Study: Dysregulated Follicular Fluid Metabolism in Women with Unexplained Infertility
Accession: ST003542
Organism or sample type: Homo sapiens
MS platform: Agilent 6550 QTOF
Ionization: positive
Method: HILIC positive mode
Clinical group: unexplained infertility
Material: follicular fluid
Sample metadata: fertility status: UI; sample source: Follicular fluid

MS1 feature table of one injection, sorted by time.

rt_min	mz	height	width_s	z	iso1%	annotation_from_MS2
6.40	425.2041	2.4e4	23	1	28
6.40	466.2657	2.3e4	26	1	27
6.40	158.0907	2.2e4	20	-	-
6.40	395.2289	2.2e4	26	1	27
6.40	309.1631	2.1e4	24	1	34
6.40	523.2873	2.1e4	26	1	29
6.40	174.1121	2.0e4	20	-	-
6.40	398.2054	2.0e4	20	1	27
6.45	321.1136	1.6e5	16	1	12
6.45	180.0852	6.1e4	17	-	-
6.45	434.1836	5.8e4	13	-	-
6.45	322.1759	3.0e4	23	1	32
6.45	272.1316	2.8e4	16	-	-
6.45	255.1055	2.5e4	17	-	-
6.50	312.1270	2.9e5	12	1	10	C11H22NO9+
6.50	204.1325	1.7e5	12	1	7
6.50	337.0876	1.3e5	16	1	10
6.50	198.1219	9.3e4	16	-	-
6.50	154.1324	6.8e4	16	-	-
6.50	142.0852	5.4e4	12	-	-
6.50	276.1056	5.2e4	12	-	-
6.50	489.1331	5.2e4	12	-	-
6.50	294.1161	5.1e4	16	-	-
6.50	308.1613	4.2e4	23	-	-
6.50	383.2293	3.8e4	19	1	23
6.50	473.1600	3.1e4	12	-	-
6.50	216.1214	2.9e4	24	-	-
6.50	130.0848	2.8e4	12	-	-
6.50	200.1265	1.9e4	19	-	-
6.50	422.2396	1.9e4	23	-	-
6.56	143.0804	6.0e5	13	-	-
6.56	173.0906	1.4e5	13	-	-
6.56	369.2139	1.0e5	20	1	19
6.56	281.1484	8.8e4	13	1	14
6.56	298.1772	6.4e4	24	1	15
6.56	440.2505	6.3e4	20	1	24
6.56	409.1078	3.8e4	12	-	-
6.56	324.1919	3.8e4	19	1	24
6.56	454.2654	3.2e4	23	1	27
6.56	511.2873	3.1e4	37	1	27
6.56	232.1158	2.3e4	16	-	-
6.56	525.3021	2.1e4	27	1	34
6.56	495.2911	2.0e4	36	1	30
6.56	250.1266	2.0e4	16	-	-
6.56	509.3065	1.9e4	23	1	31
6.61	160.1316	7.6e4	24	-	-
6.61	453.1339	6.4e4	17	1	16
6.61	437.1592	3.6e4	17	1	15
6.61	535.1751	3.1e4	14	-	-
6.61	351.0664	3.1e4	24	1	12
6.61	275.1583	2.6e4	14	-	-
6.61	215.1375	2.2e4	17	-	-
6.61	335.0927	2.0e4	24	-	-
6.67	162.1120	8.6e6	17	1	8	C7H16NO3+
6.67	144.1006	8.1e4	24	-	-
6.67	102.0901	8.0e4	14	-	-
6.67	176.1263	2.1e4	24	-	-
6.73	241.1530	2.0e5	17	1	11	C12H21N2O3+
6.73	306.1521	3.3e4	21	-	-
6.73	599.1923	2.5e4	15	-	-
6.80	229.1534	1.5e6	14	1	11	C11H21N2O3+
6.80	124.0384	6.9e5	14	1	6
6.80	307.0985	1.8e5	14	1	10
6.80	323.0720	1.6e5	14	1	9
6.80	256.0800	1.5e5	14	-	-
6.80	146.1159	7.3e4	14	-	-
6.80	395.0928	6.4e4	14	-	-
6.80	170.1162	5.6e4	14	-	-
6.80	374.1630	4.2e4	17	-	-
6.80	379.1181	3.7e4	14	-	-
6.85	132.0760	6.9e5	13	1	4
6.85	342.1380	5.3e5	27	1	12	C12H24NO10+
6.85	186.1112	1.6e5	13	1	9
6.85	276.1424	1.2e5	26	1	13
6.85	294.1528	9.0e4	26	1	13	C12H24NO7+
6.85	306.1164	7.3e4	26	-	-
6.85	425.1026	4.6e4	21	1	15
6.85	338.1602	3.3e4	17	1	20
6.85	409.1285	3.1e4	30	1	17
6.90	350.1783	2.3e5	13	1	14
6.90	168.1004	8.7e4	13	1	11
6.90	192.1215	4.0e4	16	-	-
6.90	260.1588	3.9e4	13	-	-
6.90	247.1632	2.6e4	13	-	-
6.95	146.0913	8.1e5	16	1	5
6.95	159.0754	7.2e5	13	1	6
6.95	432.1681	2.4e4	13	-	-
7.01	260.1114	5.0e4	30	1	12
7.01	278.1213	4.0e4	23	-	-
7.07	365.1035	1.9e5	33	1	11
7.07	182.0911	1.7e5	13	1	9	C8H12N3O2+
7.07	324.1267	7.7e4	30	-	-
7.07	129.0645	7.1e4	13	-	-
7.07	310.1267	3.1e4	23	1	19
7.07	328.1369	2.5e4	23	1	18
7.07	112.0746	2.2e4	13	-	-
7.07	637.2556	2.1e4	9	-	-
7.12	262.1272	4.8e5	13	1	12	C11H20NO6+
7.12	280.1376	2.8e5	13	1	11	C11H22NO7+
7.12	244.1162	6.2e4	17	1	11
